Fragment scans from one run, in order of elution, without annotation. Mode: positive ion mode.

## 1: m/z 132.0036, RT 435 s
72.9370 : 870, 73.0647 : 160, 75.0260 : 286, 78.9989 : 394, 79.9965 : 151, 87.0440 : 171, 88.0042 : 516, 89.0017 : 224, 97.0094 : 79, 98.9611 : 78, 105.0697 : 102, 113.9636 : 564, 115.9640 : 999, 117.9594 : 420

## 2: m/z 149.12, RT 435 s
59.0493 : 543, 65.0384 : 68, 73.0647 : 999, 80.9926 : 48, 87.0437 : 46, 89.9398 : 225, 93.0332 : 56, 104.0087 : 131, 105.0332 : 88, 112.9557 : 65, 121.0283 : 410, 122.0189 : 109, 130.9663 : 314, 132.0034 : 368

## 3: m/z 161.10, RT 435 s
74.0419 : 97, 75.0260 : 657, 84.9596 : 999, 92.0525 : 510, 97.9685 : 108, 98.9611 : 116, 99.9691 : 196, 113.9636 : 310, 117.0699 : 106, 117.9795 : 120, 118.0317 : 813, 125.9860 : 97, 133.0646 : 545, 136.0423 : 158

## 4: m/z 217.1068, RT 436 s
55.0542 : 48, 69.0699 : 111, 83.0490 : 223, 89.0593 : 45, 96.9608 : 47, 101.0596 : 109, 111.0438 : 555, 111.1164 : 51, 128.9505 : 51, 155.0699 : 999, 156.0732 : 41, 173.0806 : 836, 199.0955 : 79, 217.1063 : 570

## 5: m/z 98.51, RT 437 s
56.9650 : 999, 61.0074 : 356, 70.0126 : 462, 71.0492 : 156, 72.9371 : 224, 77.9986 : 123, 78.9989 : 99, 79.0178 : 117, 79.0539 : 78, 81.0698 : 424, 87.0038 : 74, 88.0042 : 121, 90.9474 : 81

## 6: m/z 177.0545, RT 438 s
55.9347 : 81, 70.9578 : 41, 75.0260 : 49, 89.9398 : 48, 96.9609 : 318, 107.9504 : 58, 113.9636 : 62, 114.9714 : 102, 117.9347 : 143, 118.0318 : 64, 128.9506 : 299, 135.9453 : 107, 149.0232 : 999, 150.0265 : 57

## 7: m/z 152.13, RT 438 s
59.0492 : 39, 70.9416 : 44, 73.0647 : 999, 74.0680 : 32, 79.0540 : 35, 89.0596 : 566, 90.0630 : 35, 93.0697 : 66, 107.0852 : 94, 111.0438 : 41, 111.9679 : 84, 117.0909 : 188, 125.0596 : 49, 135.1015 : 359

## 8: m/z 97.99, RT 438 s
55.0544 : 79, 56.9651 : 999, 60.9865 : 68, 68.9933 : 66, 71.0490 : 137, 71.9401 : 85, 72.9371 : 844, 77.9987 : 578, 79.0541 : 304, 81.0696 : 377, 87.0038 : 544, 90.9473 : 282, 94.0115 : 59, 94.8630 : 60

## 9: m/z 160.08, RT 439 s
56.9423 : 88, 72.9370 : 157, 74.0420 : 147, 75.0260 : 606, 92.0525 : 527, 96.9607 : 62, 97.9687 : 232, 113.9635 : 999, 117.0709 : 60, 118.0317 : 927, 128.9505 : 60, 133.0644 : 191, 136.0423 : 153, 141.9585 : 115

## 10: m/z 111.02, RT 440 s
56.9650 : 780, 61.0075 : 928, 69.0699 : 220, 70.0126 : 999, 72.9371 : 145, 77.9986 : 149, 78.9989 : 625, 79.0176 : 284, 79.9967 : 233, 87.0040 : 124, 88.0042 : 864, 89.0019 : 311, 93.0698 : 114, 98.9614 : 249

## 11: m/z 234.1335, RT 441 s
72.9371 : 37, 83.0488 : 75, 99.9605 : 79, 100.1119 : 35, 101.0596 : 57, 111.0440 : 276, 117.9712 : 36, 131.9502 : 35, 155.0703 : 379, 173.0809 : 639, 189.0211 : 108, 199.0968 : 79, 217.1069 : 999, 218.1105 : 69

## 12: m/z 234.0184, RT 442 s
72.9370 : 32, 83.0491 : 59, 99.9605 : 34, 100.1118 : 65, 111.0438 : 200, 117.9710 : 30, 155.0702 : 359, 173.0807 : 551, 175.9764 : 32, 189.0205 : 85, 199.0967 : 91, 217.1068 : 999, 217.1277 : 34

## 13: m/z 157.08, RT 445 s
56.9650 : 213, 69.0699 : 179, 74.9375 : 194, 75.0261 : 46, 78.9969 : 141, 93.0698 : 94, 95.0857 : 70, 97.0647 : 83, 106.9919 : 187, 111.9682 : 157, 115.9640 : 999, 121.1010 : 80, 139.1119 : 96, 157.0836 : 913

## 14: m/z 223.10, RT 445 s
97.9686 : 31, 113.9637 : 57, 141.9585 : 96, 149.0232 : 999, 150.0266 : 52, 177.0545 : 146, 182.9619 : 31

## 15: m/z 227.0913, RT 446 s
55.9347 : 166, 73.9449 : 186, 96.9609 : 342, 99.9690 : 125, 101.9645 : 149, 105.9347 : 176, 114.9714 : 135, 128.9506 : 403, 135.9454 : 210, 145.9296 : 999, 145.9539 : 118, 163.9401 : 986, 181.0494 : 143, 186.9559 : 130

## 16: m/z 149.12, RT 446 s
59.0493 : 500, 65.0384 : 45, 73.0647 : 999, 74.0680 : 45, 87.0438 : 45, 89.9397 : 163, 93.0334 : 45, 104.0085 : 107, 105.0330 : 82, 112.9554 : 52, 121.0283 : 326, 122.0189 : 85, 130.9662 : 258, 132.0034 : 333

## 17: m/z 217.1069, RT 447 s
55.0543 : 45, 69.0698 : 113, 83.0491 : 186, 89.0595 : 49, 96.9607 : 57, 101.0597 : 120, 111.0440 : 501, 111.1167 : 45, 128.9506 : 46, 155.0701 : 999, 156.0738 : 49, 173.0807 : 790, 199.0955 : 90, 217.1067 : 556

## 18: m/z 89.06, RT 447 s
56.9650 : 716, 61.0286 : 837, 70.0651 : 507, 72.0443 : 999, 72.0806 : 290, 89.0597 : 275

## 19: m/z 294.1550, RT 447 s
115.0389 : 290, 129.0182 : 182, 157.0496 : 999, 158.0526 : 32

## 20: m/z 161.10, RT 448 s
74.0419 : 145, 75.0261 : 711, 84.9596 : 847, 92.0526 : 591, 99.9693 : 164, 101.0598 : 99, 113.9637 : 352, 117.0702 : 107, 117.9796 : 99, 118.0318 : 999, 119.0319 : 97, 133.0647 : 546, 136.0426 : 163, 161.0960 : 692

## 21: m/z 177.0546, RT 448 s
55.9347 : 87, 75.0261 : 62, 89.9398 : 54, 96.9609 : 316, 107.9503 : 57, 113.9637 : 57, 114.9714 : 102, 117.9346 : 142, 118.0318 : 73, 128.9507 : 305, 135.9453 : 111, 149.0233 : 999, 150.0267 : 67, 158.9612 : 47

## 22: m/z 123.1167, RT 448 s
56.9650 : 463, 61.0074 : 762, 67.0541 : 36, 70.0126 : 999, 77.0202 : 112, 79.0178 : 399, 79.0541 : 222, 81.0698 : 194, 86.0255 : 37, 95.0490 : 114, 95.0853 : 41, 123.1169 : 72

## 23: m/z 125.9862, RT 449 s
56.9648 : 64, 67.0542 : 71, 67.9347 : 154, 79.0540 : 130, 81.0698 : 505, 84.9377 : 64, 84.9596 : 999, 85.9453 : 137, 89.9397 : 179, 107.0852 : 55, 108.9613 : 118, 109.0648 : 137, 109.1010 : 220, 111.0204 : 130

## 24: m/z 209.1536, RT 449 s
59.0493 : 384, 84.9596 : 999, 107.0852 : 55, 123.0805 : 53, 125.9862 : 225, 135.1189 : 45, 173.1320 : 52, 186.8945 : 52, 209.1533 : 62

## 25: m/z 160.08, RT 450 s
55.9347 : 56, 56.9425 : 84, 72.9370 : 161, 74.0419 : 128, 75.0260 : 625, 92.0525 : 450, 96.9608 : 74, 97.9687 : 221, 113.9635 : 999, 118.0317 : 922, 128.9506 : 76, 133.0647 : 180, 136.0423 : 144, 141.9586 : 103

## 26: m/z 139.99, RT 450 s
56.9650 : 569, 57.9349 : 127, 67.0543 : 74, 69.0697 : 74, 81.0698 : 235, 83.0491 : 178, 93.0698 : 166, 95.0854 : 527, 98.9612 : 999, 108.9612 : 320, 116.9721 : 277, 121.1009 : 81, 123.0803 : 75, 126.9723 : 416

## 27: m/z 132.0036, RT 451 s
72.9371 : 849, 73.0646 : 137, 75.0259 : 242, 78.9988 : 426, 79.9966 : 246, 87.0440 : 127, 88.0042 : 595, 89.0017 : 290, 90.9475 : 91, 95.0118 : 70, 98.9611 : 86, 113.9636 : 650, 115.9640 : 999, 117.9595 : 515

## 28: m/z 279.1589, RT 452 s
57.0700 : 146, 149.0233 : 939, 150.0266 : 999, 151.0287 : 137

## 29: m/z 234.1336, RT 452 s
83.0491 : 64, 99.9604 : 36, 100.1121 : 76, 101.0596 : 39, 111.0439 : 263, 117.9711 : 34, 155.0702 : 450, 163.0049 : 37, 173.0805 : 608, 189.0208 : 105, 199.0964 : 72, 217.1067 : 999, 218.1109 : 102

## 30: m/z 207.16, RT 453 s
59.0493 : 148, 73.0647 : 558, 84.9595 : 999, 125.9861 : 310

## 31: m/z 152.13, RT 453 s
59.0492 : 47, 70.9418 : 39, 73.0647 : 999, 74.0681 : 38, 89.0596 : 536, 93.0333 : 34, 93.0697 : 71, 107.0854 : 79, 109.0648 : 33, 111.0439 : 39, 111.9681 : 78, 117.0909 : 209, 125.0597 : 52, 135.1015 : 390

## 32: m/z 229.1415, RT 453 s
55.9346 : 221, 73.9449 : 118, 96.9609 : 361, 101.9648 : 86, 105.9347 : 74, 109.1013 : 75, 113.9638 : 82, 117.9347 : 73, 128.9507 : 253, 135.9455 : 77, 145.9295 : 817, 145.9540 : 71, 163.9401 : 578, 229.1407 : 999

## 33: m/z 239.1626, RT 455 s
59.0493 : 335, 91.0543 : 71, 95.0490 : 50, 95.0858 : 61, 103.0750 : 65, 105.0334 : 999, 149.0601 : 41, 163.0752 : 879, 222.0755 : 89

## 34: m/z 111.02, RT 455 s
56.9651 : 839, 61.0075 : 766, 69.0698 : 139, 70.0126 : 999, 72.9369 : 140, 77.9988 : 189, 78.9990 : 502, 79.0178 : 327, 79.9968 : 136, 83.9966 : 91, 87.0039 : 163, 88.0042 : 607, 89.0020 : 291, 98.9611 : 102

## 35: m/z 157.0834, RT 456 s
56.9651 : 236, 69.0699 : 149, 74.9375 : 220, 78.9971 : 155, 81.0698 : 86, 93.0697 : 91, 97.0648 : 128, 106.9919 : 196, 111.0803 : 88, 111.9682 : 170, 115.9640 : 999, 121.1013 : 95, 139.1118 : 85, 157.0835 : 856

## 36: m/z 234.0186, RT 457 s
99.9607 : 56, 100.1120 : 69, 111.0439 : 252, 155.0701 : 390, 173.0806 : 624, 175.9765 : 34, 189.0204 : 63, 194.9409 : 32, 199.0961 : 104, 217.1067 : 999, 218.1103 : 30

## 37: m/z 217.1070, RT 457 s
55.0543 : 49, 69.0699 : 89, 83.0490 : 250, 96.9605 : 47, 101.0595 : 128, 111.0439 : 559, 111.1166 : 57, 155.0701 : 999, 156.0734 : 56, 157.9657 : 52, 173.0807 : 846, 174.0843 : 55, 199.0964 : 86, 217.1066 : 646

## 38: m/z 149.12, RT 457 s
59.0494 : 575, 73.0648 : 999, 74.0679 : 49, 89.9398 : 179, 93.0332 : 53, 96.0331 : 87, 104.0087 : 119, 105.0329 : 97, 112.9555 : 59, 113.9635 : 56, 121.0285 : 392, 122.0191 : 99, 130.9663 : 311, 132.0035 : 303

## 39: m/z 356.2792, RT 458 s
118.0778 : 190, 133.1012 : 30, 159.0804 : 72, 161.0959 : 999, 175.1123 : 74, 176.1195 : 329, 177.0907 : 390, 177.1228 : 33, 249.1848 : 856, 250.1877 : 77

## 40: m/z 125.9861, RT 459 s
67.0542 : 138, 67.9348 : 201, 79.0540 : 151, 81.0699 : 542, 83.0490 : 125, 84.9596 : 999, 85.0646 : 70, 85.9453 : 203, 89.9399 : 66, 99.0035 : 52, 107.0850 : 53, 108.9612 : 78, 109.0648 : 188, 109.1014 : 259

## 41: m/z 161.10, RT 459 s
74.0419 : 112, 75.0261 : 698, 84.9596 : 736, 92.0525 : 539, 93.0521 : 81, 97.9688 : 91, 98.9612 : 95, 99.9691 : 143, 113.9638 : 280, 117.0701 : 103, 118.0318 : 999, 119.0306 : 119, 133.0647 : 532, 136.0424 : 171

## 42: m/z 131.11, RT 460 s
72.9371 : 841, 73.0647 : 213, 75.0260 : 356, 77.9986 : 97, 78.9989 : 272, 83.9966 : 59, 88.0041 : 411, 88.0754 : 54, 90.9476 : 60, 95.0120 : 52, 98.9612 : 70, 113.9636 : 999, 115.9639 : 799, 127.9789 : 63

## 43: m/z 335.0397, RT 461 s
105.9720 : 63, 136.9954 : 63, 189.0533 : 194, 215.0337 : 999, 215.0691 : 89, 216.0377 : 78, 217.0507 : 137, 227.0335 : 87, 243.0331 : 80, 243.0640 : 82, 245.0434 : 90, 245.9069 : 73, 261.0401 : 88, 291.0966 : 72

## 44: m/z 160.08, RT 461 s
56.9424 : 92, 72.9370 : 156, 74.0420 : 153, 75.0260 : 617, 92.0525 : 476, 96.9609 : 75, 97.9687 : 258, 113.9636 : 999, 118.0318 : 941, 127.9793 : 63, 128.9507 : 63, 133.0646 : 173, 136.0423 : 165, 141.9586 : 91

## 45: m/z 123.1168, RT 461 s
56.9651 : 487, 61.0075 : 886, 70.0126 : 999, 70.9803 : 44, 77.0204 : 61, 79.0179 : 408, 79.0542 : 85, 81.0698 : 133, 86.0257 : 60, 95.0489 : 89, 123.1167 : 58

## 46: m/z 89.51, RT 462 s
56.9651 : 960, 61.0285 : 335, 71.0685 : 312, 72.0444 : 999, 72.0807 : 564

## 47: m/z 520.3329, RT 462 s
89.0597 : 999, 133.0863 : 554, 136.9672 : 92, 281.0518 : 127

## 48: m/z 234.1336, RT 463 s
72.9371 : 32, 83.0490 : 74, 99.9608 : 34, 100.1120 : 55, 101.0597 : 34, 111.0440 : 181, 155.0702 : 364, 173.0807 : 605, 175.9766 : 32, 189.0206 : 115, 199.0970 : 96, 207.0327 : 56, 217.1071 : 999, 218.1100 : 113

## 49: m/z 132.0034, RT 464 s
72.9371 : 932, 73.0648 : 194, 75.0260 : 235, 78.9989 : 411, 79.9967 : 219, 87.0440 : 119, 88.0042 : 461, 89.0018 : 281, 90.9476 : 77, 91.0541 : 67, 98.9613 : 85, 113.9637 : 634, 115.9640 : 999, 117.9594 : 489

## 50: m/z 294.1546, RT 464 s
115.0390 : 293, 129.0181 : 173, 133.0492 : 34, 157.0494 : 999, 287.9836 : 33

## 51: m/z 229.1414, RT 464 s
55.9345 : 107, 73.9447 : 42, 96.9608 : 186, 101.9645 : 36, 113.9635 : 36, 128.9508 : 177, 135.9452 : 123, 145.9296 : 390, 145.9545 : 42, 146.9317 : 47, 163.9400 : 392, 164.9421 : 55, 186.9558 : 45, 229.1407 : 999

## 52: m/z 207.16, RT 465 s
59.0493 : 156, 73.0647 : 999, 84.9596 : 911, 125.9861 : 331, 131.1066 : 48

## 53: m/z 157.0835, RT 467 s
56.9650 : 252, 69.0699 : 164, 74.9375 : 217, 75.0259 : 77, 78.9969 : 161, 81.0697 : 77, 93.0697 : 92, 97.0646 : 97, 106.9916 : 114, 111.0800 : 75, 111.9681 : 163, 115.9639 : 999, 139.1116 : 126, 157.0834 : 900

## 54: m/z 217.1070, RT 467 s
55.0542 : 53, 69.0698 : 94, 83.0490 : 232, 101.0596 : 102, 111.0439 : 479, 111.1165 : 59, 128.9507 : 46, 155.0700 : 999, 156.0730 : 56, 157.9658 : 43, 173.0807 : 840, 174.0839 : 45, 199.0963 : 83, 217.1063 : 566

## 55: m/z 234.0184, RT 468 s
83.0489 : 53, 99.9606 : 45, 100.1120 : 69, 111.0439 : 195, 117.9711 : 46, 155.0701 : 363, 173.0807 : 575, 175.9765 : 45, 189.0209 : 83, 194.9405 : 56, 199.0959 : 91, 217.1067 : 999, 218.1105 : 53

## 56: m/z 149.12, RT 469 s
59.0493 : 562, 65.0385 : 46, 73.0647 : 999, 74.0678 : 47, 89.9398 : 119, 93.0333 : 68, 96.0329 : 84, 104.0086 : 118, 105.0330 : 88, 112.9556 : 49, 121.0284 : 403, 122.0192 : 85, 130.9663 : 215, 132.0035 : 285

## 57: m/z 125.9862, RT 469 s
56.9649 : 63, 67.0542 : 52, 67.9348 : 167, 79.0540 : 193, 81.0700 : 455, 83.0490 : 64, 84.9376 : 54, 84.9597 : 999, 85.9454 : 54, 89.9397 : 158, 108.9613 : 56, 109.0647 : 197, 109.1011 : 134, 111.0204 : 62

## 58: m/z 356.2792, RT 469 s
118.0775 : 210, 161.0960 : 999, 162.1002 : 38, 175.1110 : 34, 176.1198 : 360, 177.0909 : 416, 249.1846 : 899, 250.1883 : 89

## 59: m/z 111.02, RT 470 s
56.9650 : 916, 61.0075 : 971, 69.0699 : 158, 70.0126 : 999, 72.9370 : 181, 77.9987 : 173, 78.9989 : 641, 79.0178 : 455, 79.9966 : 240, 83.9967 : 125, 87.0038 : 170, 88.0041 : 783, 89.0018 : 386, 98.9612 : 192

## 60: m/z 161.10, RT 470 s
74.0420 : 135, 75.0260 : 603, 76.0256 : 43, 84.9597 : 645, 92.0525 : 509, 99.9690 : 78, 101.0597 : 80, 113.9634 : 178, 117.0699 : 74, 118.0318 : 999, 119.0317 : 97, 120.0288 : 72, 133.0648 : 470, 136.0423 : 161

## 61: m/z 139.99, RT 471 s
56.9650 : 779, 57.9349 : 125, 67.0542 : 73, 67.9348 : 133, 81.0698 : 203, 83.0489 : 125, 93.0699 : 160, 95.0854 : 480, 97.0646 : 74, 98.9613 : 999, 108.9612 : 295, 116.9721 : 367, 126.9726 : 332, 139.9879 : 131

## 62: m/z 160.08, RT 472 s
55.9345 : 54, 56.9425 : 60, 72.9371 : 139, 74.0420 : 125, 75.0260 : 641, 92.0525 : 479, 96.9610 : 66, 97.9687 : 202, 113.9637 : 930, 118.0318 : 999, 128.9502 : 69, 133.0647 : 127, 136.0424 : 158, 141.9586 : 109

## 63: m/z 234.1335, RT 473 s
83.0489 : 71, 100.1121 : 35, 101.0596 : 66, 111.0439 : 203, 117.9710 : 36, 155.0701 : 489, 163.0051 : 64, 173.0807 : 588, 175.9769 : 32, 189.0206 : 96, 199.0960 : 63, 207.0312 : 38, 217.1069 : 999, 218.1110 : 78

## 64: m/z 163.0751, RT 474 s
55.0543 : 99, 57.0701 : 171, 73.0645 : 31, 75.0258 : 32, 83.0854 : 34, 84.9597 : 184, 89.0598 : 270, 105.0334 : 439, 117.0697 : 132, 121.0644 : 117, 121.9573 : 32, 145.0647 : 999, 146.0682 : 91, 163.0751 : 420

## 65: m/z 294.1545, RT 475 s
115.0390 : 228, 129.0184 : 188, 157.0494 : 999, 158.0530 : 41

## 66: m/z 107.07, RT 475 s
56.9649 : 114, 78.0092 : 90, 79.0542 : 643, 80.0924 : 114, 91.0541 : 999, 105.0696 : 172

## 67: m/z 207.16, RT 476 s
59.0493 : 109, 73.0647 : 595, 84.9596 : 999, 125.9861 : 290

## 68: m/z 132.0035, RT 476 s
72.9370 : 781, 73.0647 : 139, 75.0260 : 232, 78.9989 : 311, 79.9965 : 145, 83.9966 : 101, 87.0442 : 116, 88.0041 : 478, 89.0018 : 260, 98.9610 : 67, 105.0697 : 83, 113.9635 : 568, 115.9639 : 999, 117.9594 : 465

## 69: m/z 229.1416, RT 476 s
55.9344 : 131, 73.9449 : 109, 96.9610 : 458, 101.9651 : 105, 113.9633 : 125, 114.9713 : 123, 128.9509 : 487, 135.9452 : 263, 141.9585 : 105, 145.9297 : 993, 146.9323 : 97, 163.9400 : 951, 164.9426 : 145, 229.1407 : 999

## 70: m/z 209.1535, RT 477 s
59.0492 : 221, 61.9508 : 31, 71.0490 : 33, 84.9596 : 999, 85.9632 : 53, 89.0066 : 32, 93.0698 : 34, 122.1587 : 32, 123.0806 : 36, 125.9861 : 78, 133.1010 : 31, 149.1327 : 33, 195.0466 : 37, 209.1546 : 54

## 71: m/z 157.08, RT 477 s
56.9650 : 310, 69.0698 : 131, 74.9375 : 268, 75.0258 : 39, 78.9968 : 107, 81.0696 : 67, 93.0697 : 85, 97.0645 : 111, 97.9533 : 77, 106.9920 : 122, 113.9635 : 59, 115.9639 : 999, 139.1115 : 66, 157.0834 : 778

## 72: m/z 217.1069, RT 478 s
55.0544 : 46, 69.0698 : 76, 83.0491 : 237, 96.9608 : 52, 101.0595 : 105, 111.0440 : 570, 111.1168 : 45, 128.9506 : 46, 155.0702 : 999, 156.0733 : 42, 173.0808 : 849, 174.0844 : 47, 199.0965 : 72, 217.1067 : 629

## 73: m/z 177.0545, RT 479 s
55.9346 : 66, 70.9579 : 45, 75.0260 : 59, 89.9397 : 48, 96.9609 : 260, 107.9504 : 55, 113.9635 : 55, 114.9714 : 79, 117.9346 : 112, 118.0317 : 74, 128.9506 : 285, 135.9452 : 108, 149.0232 : 999, 150.0266 : 61

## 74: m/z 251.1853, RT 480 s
57.0337 : 40, 59.0494 : 999, 98.9841 : 34, 120.0569 : 438, 149.0233 : 426, 161.0961 : 101, 162.0995 : 179, 163.0746 : 31

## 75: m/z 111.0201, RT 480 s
56.9650 : 902, 61.0074 : 912, 69.0698 : 144, 70.0125 : 999, 72.9370 : 172, 77.9985 : 166, 78.9988 : 510, 79.0177 : 395, 79.9964 : 217, 87.0040 : 124, 88.0040 : 719, 89.0018 : 267, 97.9534 : 86, 98.9611 : 179

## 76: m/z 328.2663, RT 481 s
75.0260 : 999, 79.9889 : 30, 93.0365 : 47, 98.9841 : 868, 117.0725 : 63, 157.0829 : 32, 204.9577 : 35, 246.8609 : 34, 286.2211 : 156, 304.2308 : 48

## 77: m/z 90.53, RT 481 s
56.9650 : 999, 61.0074 : 42, 65.0386 : 187, 70.0124 : 93, 70.9803 : 43, 72.0808 : 205, 72.9371 : 40

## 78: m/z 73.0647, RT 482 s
55.0543 : 169, 58.8419 : 112, 59.9917 : 125, 64.0627 : 152, 66.1132 : 127, 66.7595 : 121, 73.0646 : 999

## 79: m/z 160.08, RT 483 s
56.9426 : 59, 72.9371 : 107, 74.0419 : 146, 75.0260 : 665, 92.0525 : 502, 93.0365 : 50, 97.9687 : 130, 113.9636 : 577, 117.9595 : 72, 118.0317 : 999, 128.9508 : 60, 133.0647 : 145, 136.0424 : 186, 141.9589 : 58

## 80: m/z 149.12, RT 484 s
59.0493 : 546, 65.0386 : 38, 73.0647 : 999, 74.0678 : 44, 80.9924 : 37, 89.9398 : 142, 96.0328 : 51, 104.0084 : 112, 105.0326 : 63, 112.9557 : 45, 121.0283 : 381, 122.0193 : 107, 130.9662 : 205, 132.0035 : 284

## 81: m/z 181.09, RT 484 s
56.9649 : 241, 95.9731 : 309, 96.9718 : 566, 98.9616 : 378, 105.0334 : 260, 111.9682 : 999, 112.9666 : 404, 139.9633 : 386, 139.9877 : 293, 140.9510 : 587, 140.9616 : 819, 145.9295 : 403, 148.0518 : 386, 163.9392 : 373

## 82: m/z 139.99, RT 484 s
56.9650 : 736, 57.9350 : 69, 67.9348 : 129, 79.0541 : 61, 81.0697 : 180, 82.0137 : 62, 83.0490 : 160, 95.0854 : 405, 97.0646 : 76, 98.9611 : 999, 108.9610 : 251, 116.9719 : 288, 126.9729 : 303, 139.9880 : 128

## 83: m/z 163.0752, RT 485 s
55.0542 : 215, 55.9346 : 51, 57.0701 : 313, 83.0851 : 52, 84.9595 : 405, 89.0596 : 508, 105.0334 : 999, 117.0695 : 176, 121.0646 : 209, 121.9577 : 82, 134.0675 : 50, 145.0646 : 804, 146.0679 : 51, 163.0750 : 659

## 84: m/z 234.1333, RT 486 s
83.0490 : 52, 100.1119 : 62, 101.0597 : 56, 111.0440 : 203, 117.9712 : 46, 155.0701 : 371, 163.0050 : 46, 173.0808 : 639, 189.0212 : 75, 199.0964 : 70, 217.1069 : 999, 218.1090 : 98

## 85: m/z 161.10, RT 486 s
74.0420 : 166, 75.0260 : 789, 76.0254 : 71, 84.9596 : 765, 92.0525 : 598, 99.9691 : 106, 113.9637 : 266, 117.0702 : 116, 117.9799 : 96, 118.0317 : 999, 119.0318 : 122, 120.0288 : 89, 133.0648 : 503, 136.0425 : 222

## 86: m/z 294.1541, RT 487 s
115.0390 : 257, 129.0179 : 214, 157.0493 : 999

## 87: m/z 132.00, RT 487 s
72.9371 : 548, 73.0647 : 135, 75.0260 : 155, 78.9989 : 419, 79.9966 : 215, 87.0440 : 120, 88.0042 : 469, 89.0019 : 226, 95.0118 : 74, 98.9610 : 88, 105.0697 : 55, 113.9636 : 339, 115.9639 : 999, 117.9594 : 457

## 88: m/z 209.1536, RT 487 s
59.0493 : 211, 84.9595 : 999, 85.9629 : 35, 107.0852 : 31, 125.9859 : 197, 209.1539 : 34

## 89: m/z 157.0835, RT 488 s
56.9650 : 243, 69.0699 : 168, 74.9375 : 243, 78.9970 : 193, 93.0696 : 107, 95.0853 : 79, 97.0650 : 148, 106.9919 : 202, 111.9681 : 106, 113.9637 : 73, 115.9640 : 999, 121.1010 : 89, 139.1113 : 78, 157.0835 : 997

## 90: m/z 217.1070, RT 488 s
55.0543 : 46, 69.0699 : 104, 83.0491 : 220, 89.0594 : 54, 96.9606 : 53, 101.0596 : 119, 111.0439 : 572, 127.0751 : 45, 155.0700 : 999, 156.0735 : 49, 157.9659 : 44, 173.0807 : 918, 199.0964 : 90, 217.1064 : 632

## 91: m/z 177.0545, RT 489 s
55.9347 : 66, 75.0260 : 68, 89.9398 : 49, 96.9608 : 247, 107.9500 : 41, 113.9635 : 45, 114.9715 : 94, 117.9346 : 122, 118.0318 : 73, 128.9507 : 259, 135.9452 : 85, 149.0232 : 999, 150.0266 : 73, 158.9611 : 46

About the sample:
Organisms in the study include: Bacteria, Fungi
Acquired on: Q Exactive Plus
Method: reverse phase LC-MS/MS, Q Exactive Plus
Material: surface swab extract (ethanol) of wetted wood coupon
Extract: ethanol swab extract
Project: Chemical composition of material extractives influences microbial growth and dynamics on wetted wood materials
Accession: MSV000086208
